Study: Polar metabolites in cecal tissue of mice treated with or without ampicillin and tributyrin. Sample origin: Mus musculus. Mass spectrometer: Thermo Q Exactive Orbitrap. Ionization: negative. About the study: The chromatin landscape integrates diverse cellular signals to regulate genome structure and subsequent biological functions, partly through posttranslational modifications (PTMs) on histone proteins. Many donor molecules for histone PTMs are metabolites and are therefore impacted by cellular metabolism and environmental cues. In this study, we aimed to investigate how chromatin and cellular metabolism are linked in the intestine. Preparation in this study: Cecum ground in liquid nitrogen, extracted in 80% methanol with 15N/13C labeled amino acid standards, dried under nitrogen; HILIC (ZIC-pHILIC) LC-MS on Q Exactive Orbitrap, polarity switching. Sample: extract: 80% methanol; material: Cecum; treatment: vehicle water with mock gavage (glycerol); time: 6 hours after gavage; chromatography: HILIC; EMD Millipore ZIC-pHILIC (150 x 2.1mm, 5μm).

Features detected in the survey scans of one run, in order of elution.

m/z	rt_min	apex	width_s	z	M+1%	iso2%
111.009	28.63	4.0e4	49	-	-	-
138.942	28.67	3.4e4	49	-	-	-
138.067	28.70	4.3e4	34	-	-	-
60.978	28.73	1.3e5	8	-	-	-
102.056	28.77	1.9e5	69	-	-	-
115.076	28.83	3.7e4	41	-	-	-
72.999	28.90	1.2e5	8	-	-	-
60.931	28.90	4.2e4	34	-	-	-
114.936	28.93	7.6e4	20	-	-	-
116.960	29.03	4.4e4	119	-	-	-
91.030	29.06	8.2e4	8	-	-	-
61.008	29.09	1.4e5	12	-	-	-
171.067	29.09	6.4e4	12	-	-	-
131.036	29.09	5.8e4	10	-	-	-
157.052	29.09	5.3e4	14	-	-	-
159.068	29.09	5.3e4	14	-	-	-
186.078	29.09	4.5e4	8	-	-	-
105.046	29.09	4.1e4	10	-	-	-
122.036	29.09	4.0e4	16	-	-	-
173.083	29.09	3.5e4	12	-	-	-
137.083	29.13	1.5e5	39	-	-	-
121.030	29.13	1.0e5	81	-	-	-
60.931	29.13	4.6e4	14	-	-	-
109.041	29.16	3.4e5	14	-	-	-
91.030	29.16	6.2e4	12	-	-	-
114.936	29.23	8.8e4	18	-	-	-
72.999	29.29	1.6e5	24	-	-	-
118.041	29.32	8.9e4	6	-	-	-
131.036	29.32	5.6e4	8	-	-	-
121.030	29.42	1.0e5	39	-	-	-
61.008	29.45	1.4e5	8	-	-	-
217.033	29.45	3.6e4	12	-	-	-
132.057	29.49	2.1e5	10	-	-	-
145.052	29.49	2.0e5	10	-	-	-
65.014	29.49	1.9e5	12	-	-	-
121.052	29.49	1.1e5	12	-	-	-
149.995	29.49	8.5e4	67	-	-	-
150.067	29.49	8.0e4	20	-	-	-
159.068	29.49	7.4e4	10	-	-	-
157.052	29.49	6.3e4	10	-	-	-
163.063	29.49	6.0e4	12	-	-	-
93.010	29.49	4.7e4	8	-	-	-
146.072	29.49	4.6e4	8	-	-	-
149.047	29.49	3.7e4	10	-	-	-
91.030	29.52	1.9e5	10	-	-	-
72.999	29.52	1.4e5	16	-	-	-
61.008	29.52	1.4e5	8	-	-	-
99.020	29.52	1.0e5	18	-	-	-
105.046	29.52	8.9e4	10	-	-	-
148.052	29.52	8.7e4	10	-	-	-
114.936	29.52	8.1e4	14	-	-	-
108.020	29.52	8.0e4	10	-	-	-
171.068	29.52	7.2e4	10	-	-	-
186.078	29.52	6.6e4	10	-	-	-
173.083	29.52	5.5e4	8	-	-	-
67.030	29.52	3.8e4	10	-	-	-
97.041	29.52	3.7e4	20	-	-	-
144.057	29.52	3.4e4	8	-	-	-
60.977	29.55	1.6e5	12	-	-	-
61.008	29.65	1.5e5	16	-	-	-
72.993	29.65	4.1e4	28	-	-	-
69.009	29.65	3.8e4	8	-	-	-
60.978	29.68	1.5e5	12	-	-	-
91.030	29.72	1.6e5	10	-	-	-
131.036	29.72	7.7e4	12	-	-	-
93.010	29.72	4.5e4	8	-	-	-
173.083	29.72	3.5e4	16	-	-	-
114.936	29.78	1.1e5	14	-	-	-
66.010	29.82	6.8e4	8	-	-	-
114.936	29.88	1.3e5	6	-	-	-
